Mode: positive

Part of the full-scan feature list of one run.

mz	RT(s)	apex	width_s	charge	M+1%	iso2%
243.902	559	2.5e1	13	-	-	-
155.983	559	9.1e0	31	-	-	-
108.972	559	9.1e0	7	-	-	-
144.968	559	8.0e0	10	-	-	-
158.016	560	1.2e1	10	-	-	-
187.938	561	2.9e1	87	-	-	-
121.963	561	5.1e0	6	-	-	-
392.168	562	1.6e1	7	-	-	-
128.043	562	5.1e0	7	-	-	-
101.078	563	1.1e1	14	-	-	-
147.943	564	1.4e1	8	-	-	-
124.970	564	1.2e1	21	-	-	-
241.900	565	1.8e1	8	-	-	-
244.900	565	8.1e0	9	-	-	-
241.897	566	1.4e1	10	-	-	-
125.977	568	2.4e1	9	-	-	-
179.003	568	1.9e1	17	-	-	-
224.005	568	1.0e1	7	-	-	-
131.979	568	5.1e0	12	-	-	-
108.969	569	1.6e1	26	-	-	-
116.975	569	1.3e1	7	-	-	-
154.976	570	2.6e1	31	-	-	-
228.211	570	1.4e1	11	-	-	-
267.918	570	9.8e0	6	-	-	-
100.966	571	2.3e1	18	-	-	-
130.976	571	1.9e1	12	-	-	-
181.940	571	1.6e1	29	-	-	-
135.938	571	1.1e1	7	-	-	-
109.975	571	9.4e0	10	-	-	-
252.875	571	9.1e0	9	-	-	-
125.970	572	2.1e1	16	-	-	-
288.307	572	1.3e1	7	-	-	-
161.981	572	8.1e0	5	-	-	-
149.036	572	6.4e0	10	-	-	-
135.981	573	2.1e1	20	-	-	-
109.979	573	1.2e1	29	-	-	-
145.937	573	1.2e1	10	-	-	-
291.911	573	1.1e1	10	-	-	-
150.000	573	5.3e0	7	-	-	-
160.964	573	5.1e0	10	-	-	-
303.895	575	8.1e0	9	-	-	-
105.075	575	5.1e0	4	-	-	-
171.161	576	9.1e0	6	-	-	-
101.103	576	7.6e0	6	-	-	-
185.993	577	9.1e0	10	-	-	-
112.966	579	2.0e1	12	-	-	-
289.859	579	5.1e0	11	-	-	-
114.981	580	1.4e1	10	-	-	-
128.965	580	1.3e1	7	-	-	-
118.968	580	1.0e1	10	-	-	-
109.519	580	5.1e0	10	-	-	-
125.975	583	2.5e1	8	-	-	-
111.526	583	1.7e1	13	-	-	-
241.897	585	2.0e1	18	-	-	-
179.093	586	5.1e0	8	-	-	-
100.430	586	4.1e0	11	-	-	-
101.078	587	1.2e1	11	-	-	-
149.040	587	6.1e0	6	-	-	-
181.938	588	1.5e1	7	-	-	-
112.963	589	1.4e1	8	-	-	-
158.015	589	1.2e1	15	-	-	-
121.113	589	5.1e0	14	-	-	-
298.103	589	5.1e0	11	-	-	-
185.935	590	1.8e1	23	-	-	-
170.109	590	4.1e0	6	-	-	-
182.978	591	2.5e1	15	-	-	-
125.971	591	2.3e1	11	-	-	-
149.997	591	6.1e0	6	-	-	-
114.972	592	1.6e1	6	-	-	-
189.938	592	1.6e1	11	-	-	-
130.973	592	1.4e1	11	-	-	-
108.911	592	6.1e0	13	-	-	-
333.844	592	4.1e0	14	-	-	-
243.903	593	2.5e1	7	-	-	-
128.960	593	1.7e1	9	-	-	-
245.903	593	1.6e1	12	-	-	-
144.976	593	9.9e0	9	-	-	-
284.930	593	7.1e0	8	-	-	-
183.090	593	6.1e0	4	-	-	-
184.938	594	1.7e1	13	-	-	-
109.974	594	1.0e1	14	-	-	-
272.917	594	8.1e0	12	-	-	-
129.136	595	1.6e1	13	-	-	-
191.190	596	2.8e1	11	-	-	-
154.979	596	2.4e1	21	-	-	-
112.965	596	1.7e1	6	-	-	-
128.038	596	8.1e0	11	-	-	-
171.160	596	8.1e0	9	-	-	-
135.977	597	2.4e1	22	-	-	-
387.207	597	1.4e1	7	-	-	-
258.861	597	6.1e0	11	-	-	-
102.513	598	1.9e1	23	-	-	-
256.243	598	1.8e1	16	-	-	-
102.096	598	9.1e0	9	-	-	-
179.082	598	8.1e0	13	-	-	-
108.915	598	5.1e0	22	-	-	-
298.881	599	7.1e0	8	-	-	-
137.977	600	2.9e1	8	-	-	-
319.123	600	1.9e1	11	-	-	-
113.022	600	1.0e1	5	-	-	-
391.304	601	9.7e0	10	-	-	-
102.015	601	8.1e0	14	-	-	-
111.124	602	2.0e1	11	-	-	-
185.941	602	1.4e1	7	-	-	-
174.968	602	1.0e1	7	-	-	-
128.962	603	1.9e1	8	-	-	-
227.051	603	1.3e1	10	-	-	-
158.010	603	9.1e0	8	-	-	-
179.077	603	5.1e0	10	-	-	-
100.356	603	3.9e0	9	-	-	-
116.978	604	9.6e0	14	-	-	-
293.902	604	7.1e0	8	-	-	-
112.965	605	1.5e1	7	-	-	-
297.113	605	1.3e1	7	-	-	-
387.221	605	1.1e1	13	-	-	-
128.038	606	1.0e1	7	-	-	-
108.967	607	1.3e1	17	-	-	-
114.975	607	1.3e1	6	-	-	-
295.899	607	6.1e0	6	-	-	-
282.226	607	3.0e0	6	-	-	-
130.973	608	9.7e0	18	-	-	-
144.981	608	9.0e0	6	-	-	-
158.016	609	1.0e1	13	-	-	-
187.938	610	2.3e1	11	-	-	-
189.936	610	1.5e1	11	-	-	-
118.974	610	9.1e0	8	-	-	-
245.895	611	1.9e1	9	-	-	-
113.024	611	8.1e0	14	-	-	-
156.972	611	6.1e0	11	-	-	-
223.078	611	5.5e0	8	-	-	-
131.983	611	4.1e0	26	-	-	-
181.936	612	1.3e1	10	-	-	-
116.972	612	1.2e1	9	-	-	-
112.524	613	9.1e0	13	-	-	-
149.031	613	5.5e0	13	-	-	-
103.016	613	3.0e0	7	-	-	-
347.316	614	3.4e1	11	-	-	-
149.145	614	3.1e1	10	-	-	-
135.983	614	2.1e1	10	-	-	-
171.159	614	9.1e0	14	-	-	-
165.993	614	6.1e0	10	-	-	-
333.301	615	2.2e1	11	-	-	-
184.936	615	1.7e1	12	-	-	-
123.124	615	1.1e1	9	-	-	-
374.193	615	9.8e0	12	-	-	-
241.189	615	7.1e0	6	-	-	-
342.143	615	4.1e0	5	-	-	-
373.183	616	2.7e1	7	-	-	-
199.181	616	2.0e1	12	-	-	-
181.941	616	1.6e1	9	-	-	-
159.976	616	1.2e1	22	-	-	-
107.093	617	3.1e1	15	-	-	-
298.268	617	3.0e1	8	-	-	-
164.995	617	2.1e1	10	-	-	-
109.109	617	1.8e1	16	-	-	-
151.158	617	1.0e1	12	-	-	-
108.972	617	1.0e1	9	-	-	-
166.993	617	7.4e0	8	-	-	-
103.970	617	7.1e0	10	-	-	-
100.380	617	4.1e0	7	-	-	-
210.205	618	2.5e1	11	-	-	-
360.333	618	2.3e1	12	-	-	-
197.168	618	2.0e1	12	-	-	-
160.993	618	1.9e1	6	-	-	-
199.186	618	1.8e1	6	-	-	-
147.949	618	1.7e1	18	-	-	-
158.007	618	1.6e1	9	-	-	-
101.079	618	1.3e1	10	-	-	-
102.098	618	6.1e0	7	-	-	-
133.939	618	6.1e0	7	-	-	-
253.867	618	4.1e0	6	-	-	-
110.989	618	4.1e0	9	-	-	-
353.234	619	1.6e1	6	-	-	-
102.512	619	1.2e1	15	-	-	-
111.124	620	3.3e1	14	-	-	-
391.347	620	2.6e1	13	-	-	-
112.964	620	1.6e1	24	-	-	-
241.900	620	1.4e1	11	-	-	-
293.229	620	9.5e0	13	-	-	-
365.314	620	9.1e0	8	-	-	-
207.030	621	2.0e1	12	-	-	-
119.965	621	1.4e1	30	-	-	-
100.933	621	9.1e0	9	-	-	-
281.068	622	1.0e1	11	-	-	-
106.919	622	5.1e0	14	-	-	-
153.139	623	3.3e1	8	-	-	-
342.293	623	1.7e1	9	-	-	-
105.969	623	4.1e0	12	-	-	-
326.888	623	4.1e0	9	-	-	-
461.228	624	2.3e1	10	-	-	-
429.215	624	2.0e1	10	-	-	-
404.358	624	1.2e1	11	-	-	-
412.223	624	1.0e1	6	-	-	-
446.374	624	5.1e0	6	-	-	-
184.940	625	1.7e1	12	-	-	-
108.970	625	1.3e1	13	-	-	-
140.961	626	3.0e1	11	-	-	-
154.973	626	2.3e1	8	-	-	-
135.980	627	2.3e1	15	-	-	-
420.359	627	1.8e1	9	-	-	-
460.265	627	1.0e1	12	-	-	-
516.290	627	7.1e0	9	-	-	-
182.978	628	2.7e1	10	-	-	-
153.972	628	2.0e1	6	-	-	-
179.007	628	1.3e1	9	-	-	-
178.999	629	2.0e1	16	-	-	-
108.967	629	8.1e0	8	-	-	-
267.914	629	8.1e0	8	-	-	-
209.027	629	7.2e0	6	-	-	-
298.882	629	6.1e0	6	-	-	-
102.097	630	8.1e0	6	-	-	-
181.136	632	1.7e1	12	-	-	-
297.098	632	1.4e1	8	-	-	-
130.976	632	1.3e1	7	-	-	-
313.920	632	1.1e1	6	-	-	-
103.965	632	7.1e0	11	-	-	-
128.963	633	1.6e1	11	-	-	-
184.931	634	1.7e1	11	-	-	-
354.300	634	1.4e1	7	-	-	-
295.904	634	6.1e0	12	-	-	-
244.902	634	6.1e0	12	-	-	-
157.984	634	5.6e0	7	-	-	-
187.936	635	2.8e1	21	-	-	-
368.325	636	9.1e0	5	-	-	-
146.963	636	6.1e0	6	-	-	-
182.974	637	2.3e1	38	-	-	-
109.978	637	1.2e1	11	-	-	-
130.972	637	1.2e1	8	-	-	-
224.000	637	9.1e0	6	-	-	-
125.974	638	2.6e1	51	-	-	-
154.977	638	2.3e1	33	-	-	-
112.967	638	1.7e1	9	-	-	-
124.964	638	1.2e1	16	-	-	-
100.966	639	2.7e1	9	-	-	-
252.872	639	1.2e1	12	-	-	-
149.993	639	6.1e0	8	-	-	-
142.998	640	1.9e1	11	-	-	-
126.974	640	1.0e1	8	-	-	-
101.079	640	9.1e0	12	-	-	-
183.937	640	9.1e0	6	-	-	-
158.012	641	1.6e1	4	-	-	-
181.936	641	1.2e1	10	-	-	-
116.976	641	9.5e0	13	-	-	-
100.089	641	8.0e0	6	-	-	-
111.973	641	6.1e0	8	-	-	-
114.967	642	1.9e1	10	-	-	-
124.969	642	1.3e1	22	-	-	-
159.976	643	6.1e0	12	-	-	-
102.515	644	1.8e1	10	-	-	-
291.891	644	1.5e1	5	-	-	-
189.945	645	1.0e1	21	-	-	-
258.906	645	7.1e0	9	-	-	-
149.035	646	6.1e0	12	-	-	-
183.936	647	9.1e0	4	-	-	-
143.002	648	1.8e1	5	-	-	-
128.960	648	1.1e1	8	-	-	-
184.938	649	2.0e1	22	-	-	-
298.103	649	1.3e1	8	-	-	-
186.936	649	1.1e1	7	-	-	-
103.972	650	9.1e0	18	-	-	-
118.971	650	8.1e0	9	-	-	-
102.015	650	7.1e0	13	-	-	-
281.066	651	2.0e1	7	-	-	-
101.074	651	1.1e1	7	-	-	-
108.915	651	5.1e0	12	-	-	-
112.970	652	1.3e1	8	-	-	-
114.972	653	2.1e1	20	-	-	-
153.969	653	1.3e1	18	-	-	-
109.975	653	1.1e1	9	-	-	-
102.512	655	1.2e1	10	-	-	-
187.939	656	2.6e1	14	-	-	-
281.069	656	2.0e1	7	-	-	-
124.964	656	1.1e1	6	-	-	-
135.939	656	4.1e0	8	-	-	-
108.522	657	1.0e1	22	-	-	-
133.939	657	7.3e0	15	-	-	-
102.103	657	6.1e0	10	-	-	-
224.004	658	9.1e0	17	-	-	-
146.969	659	1.1e1	4	-	-	-
241.895	659	1.0e1	5	-	-	-
295.906	659	1.0e1	12	-	-	-
293.899	659	9.1e0	18	-	-	-
243.901	660	3.0e1	8	-	-	-
149.945	661	1.5e1	16	-	-	-
272.897	661	8.1e0	6	-	-	-
391.312	663	1.1e1	9	-	-	-
108.971	664	8.1e0	6	-	-	-
189.000	664	6.1e0	8	-	-	-
187.936	665	2.4e1	9	-	-	-
186.006	665	7.1e0	4	-	-	-
189.940	666	1.3e1	24	-	-	-
179.079	667	6.1e0	9	-	-	-
245.896	668	1.6e1	9	-	-	-
392.329	668	4.1e0	12	-	-	-
112.965	669	1.2e1	20	-	-	-
284.931	669	7.1e0	5	-	-	-
108.916	669	6.1e0	18	-	-	-
102.016	669	6.1e0	7	-	-	-
119.964	670	1.1e1	9	-	-	-
241.902	671	2.2e1	12	-	-	-
111.526	671	2.2e1	18	-	-	-
140.963	672	2.2e1	17	-	-	-
157.004	672	8.8e0	28	-	-	-
102.967	672	7.1e0	10	-	-	-
161.980	672	5.4e0	10	-	-	-
130.973	672	5.1e0	11	-	-	-
153.970	673	1.2e1	21	-	-	-
313.924	673	8.3e0	11	-	-	-
100.349	673	3.0e0	6	-	-	-
149.941	675	1.7e1	16	-	-	-
109.975	675	1.1e1	14	-	-	-
111.528	675	7.1e0	9	-	-	-
101.079	676	1.3e1	16	-	-	-
128.963	676	9.1e0	10	-	-	-
215.894	676	5.1e0	5	-	-	-
159.979	677	8.1e0	17	-	-	-
186.002	677	7.7e0	8	-	-	-
133.937	677	4.1e0	16	-	-	-
135.978	678	2.1e1	13	-	-	-
187.936	679	2.2e1	14	-	-	-
143.004	679	1.8e1	6	-	-	-
250.879	679	1.3e1	12	-	-	-
108.971	679	1.1e1	11	-	-	-
149.035	679	1.0e1	12	-	-	-
171.158	679	5.1e0	6	-	-	-
103.969	680	1.3e1	7	-	-	-
147.947	683	1.9e1	10	-	-	-
220.007	683	5.1e0	8	-	-	-
243.898	685	3.1e1	12	1	29	-
119.967	685	1.4e1	7	-	-	-
124.964	685	8.1e0	8	-	-	-
224.002	686	1.0e1	8	-	-	-
444.807	686	4.3e0	10	-	-	-
184.937	687	2.3e1	15	-	-	-
183.980	687	9.2e0	5	-	-	-
159.986	687	6.1e0	10	-	-	-
184.933	688	1.5e1	17	-	-	-
179.083	688	1.1e1	7	-	-	-
133.941	688	8.1e0	12	-	-	-
186.992	689	2.5e1	12	-	-	-
149.945	689	1.5e1	5	-	-	-
135.939	689	7.1e0	6	-	-	-
396.361	689	5.1e0	6	-	-	-
154.979	690	2.1e1	21	-	-	-
245.898	690	1.5e1	11	-	-	-
181.938	690	1.2e1	10	-	-	-
241.897	691	2.5e1	4	-	-	-
114.972	691	1.5e1	14	-	-	-
118.965	691	6.1e0	9	-	-	-
408.804	691	3.0e0	10	-	-	-
114.976	692	9.8e0	9	-	-	-
101.351	692	5.4e0	6	-	-	-
155.983	692	5.1e0	9	-	-	-
187.940	693	2.2e1	27	-	-	-
224.006	694	1.0e1	14	-	-	-
140.958	695	2.1e1	10	-	-	-
291.909	695	1.5e1	7	-	-	-
112.966	695	1.2e1	13	-	-	-
116.957	695	5.9e0	8	-	-	-
137.973	696	2.1e1	27	-	-	-
181.936	696	1.7e1	7	-	-	-
100.567	696	3.0e0	8	-	-	-
100.965	697	1.9e1	16	-	-	-
185.933	697	1.7e1	6	-	-	-
108.964	697	7.0e0	6	-	-	-
149.943	698	2.0e1	7	-	-	-
111.527	698	1.6e1	15	-	-	-
128.040	698	1.3e1	12	-	-	-
109.522	698	5.1e0	8	-	-	-
142.998	699	1.9e1	17	-	-	-
125.972	699	1.2e1	9	-	-	-
176.967	699	8.1e0	11	-	-	-
211.443	699	8.1e0	7	-	-	-
141.008	700	2.9e1	10	-	-	-
108.521	700	1.3e1	18	-	-	-
147.938	700	1.1e1	4	-	-	-
116.970	701	1.4e1	8	-	-	-
102.017	701	9.1e0	7	-	-	-
103.970	701	8.1e0	9	-	-	-
101.113	701	4.1e0	5	-	-	-
112.525	702	1.1e1	8	-	-	-
223.077	702	8.1e0	8	-	-	-
113.024	702	7.1e0	8	-	-	-
181.941	704	1.4e1	7	-	-	-
179.076	704	6.1e0	8	-	-	-
128.961	707	9.1e0	8	-	-	-
360.297	707	6.1e0	9	-	-	-
130.971	707	5.9e0	7	-	-	-
154.976	708	1.7e1	13	-	-	-
108.918	708	6.1e0	4	-	-	-
241.900	709	2.2e1	17	-	-	-
153.136	709	9.1e0	18	-	-	-
103.967	709	6.1e0	10	-	-	-
391.308	710	1.1e1	13	-	-	-
111.525	710	1.0e1	4	-	-	-
118.967	710	8.7e0	26	-	-	-
157.002	710	6.8e0	9	-	-	-
299.090	711	3.0e0	10	-	-	-
114.973	712	1.5e1	10	-	-	-
184.942	712	1.2e1	9	-	-	-
